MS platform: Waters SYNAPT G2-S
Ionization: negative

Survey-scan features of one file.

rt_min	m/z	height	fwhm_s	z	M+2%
5.83	291.089	6.1e2	9	-	-
5.83	179.056	6.1e2	9	-	-
5.83	240.043	5.0e2	13	-	-
5.83	461.238	3.4e2	20	-	-
5.83	334.133	2.7e2	7	-	-
5.83	383.045	2.6e2	12	-	-
5.84	245.139	3.1e3	5	-	-
5.84	563.271	2.5e3	4	-	-
5.84	287.150	1.4e3	3	-	-
5.84	157.123	1.1e3	8	-	-
5.84	318.138	1.1e3	8	-	-
5.84	525.156	1.0e3	10	-	-
5.84	265.144	6.9e2	9	-	-
5.84	162.022	6.5e2	14	-	-
5.84	349.087	4.1e2	10	-	-
5.84	302.108	3.0e2	6	-	-
5.86	335.022	4.2e3	11	1	-
5.86	477.141	1.9e3	4	-	-
5.86	268.038	1.7e3	15	-	-
5.86	725.352	1.5e3	6	-	-
5.86	303.145	1.4e3	5	-	-
5.86	1038.387	8.9e2	5	-	-
5.86	427.198	7.1e2	9	-	-
5.86	797.152	5.5e2	12	-	-
5.89	676.339	4.3e3	4	-	-
5.89	420.230	3.7e3	6	-	-
5.89	211.043	2.8e3	10	1	-
5.89	431.229	2.0e3	8	-	-
5.89	287.186	1.6e3	5	-	-
5.89	503.085	1.4e3	5	-	-
5.89	403.198	1.4e3	9	-	-
5.89	337.038	1.3e3	13	-	-
5.89	365.019	8.6e2	12	-	-
5.89	333.156	7.7e2	5	-	-
5.89	227.129	7.6e2	14	-	-
5.89	397.187	7.3e2	10	-	-
5.89	655.305	6.5e2	9	-	-
5.89	185.117	6.3e2	9	-	-
5.89	381.158	6.0e2	7	-	-
5.89	244.999	4.5e2	21	-	-
5.89	325.129	4.3e2	13	-	-
5.89	213.113	4.2e2	6	-	-
5.89	335.150	3.5e2	13	-	-
5.89	357.156	3.5e2	6	-	-
5.89	163.040	3.0e2	8	-	-
5.89	463.088	2.5e2	40	-	-
5.91	284.150	2.9e3	5	-	-
5.91	445.245	2.7e3	5	1	-
5.91	445.208	2.1e3	5	-	-
5.91	427.161	1.6e3	3	-	-
5.91	407.174	1.5e3	7	-	-
5.91	242.139	1.3e3	5	-	-
5.91	389.182	1.0e3	5	-	-
5.91	268.156	9.0e2	5	-	-
5.91	397.147	5.0e2	8	-	-
5.91	376.141	3.8e2	8	-	-
5.91	218.979	3.3e2	14	-	-
5.91	282.135	3.3e2	13	-	-
5.92	320.150	4.7e3	4	-	-
5.92	387.166	2.5e3	4	-	-
5.92	269.045	2.3e3	14	-	-
5.92	621.111	1.1e3	16	1	-
5.92	287.108	9.2e2	9	-	-
5.92	417.212	8.6e2	11	-	-
5.92	425.182	8.3e2	18	-	-
5.92	362.164	7.1e2	14	-	-
5.92	637.142	6.6e2	8	-	-
5.92	385.149	5.9e2	6	-	-
5.92	225.113	5.4e2	7	-	-
5.92	281.104	5.0e2	13	-	-
5.92	1119.560	4.9e2	10	-	-
5.92	430.211	3.8e2	8	-	-
5.92	357.007	3.5e2	11	-	-
5.94	303.217	4.0e3	4	-	-
5.94	198.113	4.0e3	8	-	-
5.94	525.035	3.3e3	32	-	-
5.94	291.145	2.7e3	7	-	-
5.94	429.213	2.7e3	4	1	-
5.94	441.181	2.0e3	4	1	-
5.94	373.187	2.0e3	5	-	-
5.94	551.260	1.7e3	4	-	-
5.94	591.230	1.6e3	4	-	-
5.94	239.069	1.6e3	4	-	-
5.94	359.172	1.2e3	6	-	-
5.94	240.124	1.2e3	6	-	-
5.94	447.198	1.1e3	8	-	-
5.94	183.102	1.0e3	5	-	-
5.94	472.218	8.5e2	6	-	-
5.94	463.126	7.7e2	7	-	-
5.94	457.150	5.4e2	6	-	-
5.94	527.041	4.2e2	6	-	-
5.94	405.211	3.4e2	4	-	-
5.94	389.211	3.2e2	8	-	-
5.94	511.056	2.6e2	15	-	-
5.96	481.163	3.0e3	3	-	-
5.96	155.107	2.4e3	4	-	-
5.96	677.302	2.3e3	3	1	-
5.96	175.024	2.1e3	6	-	-
5.96	267.124	2.1e3	6	1	-
5.96	299.057	1.9e3	4	-	-
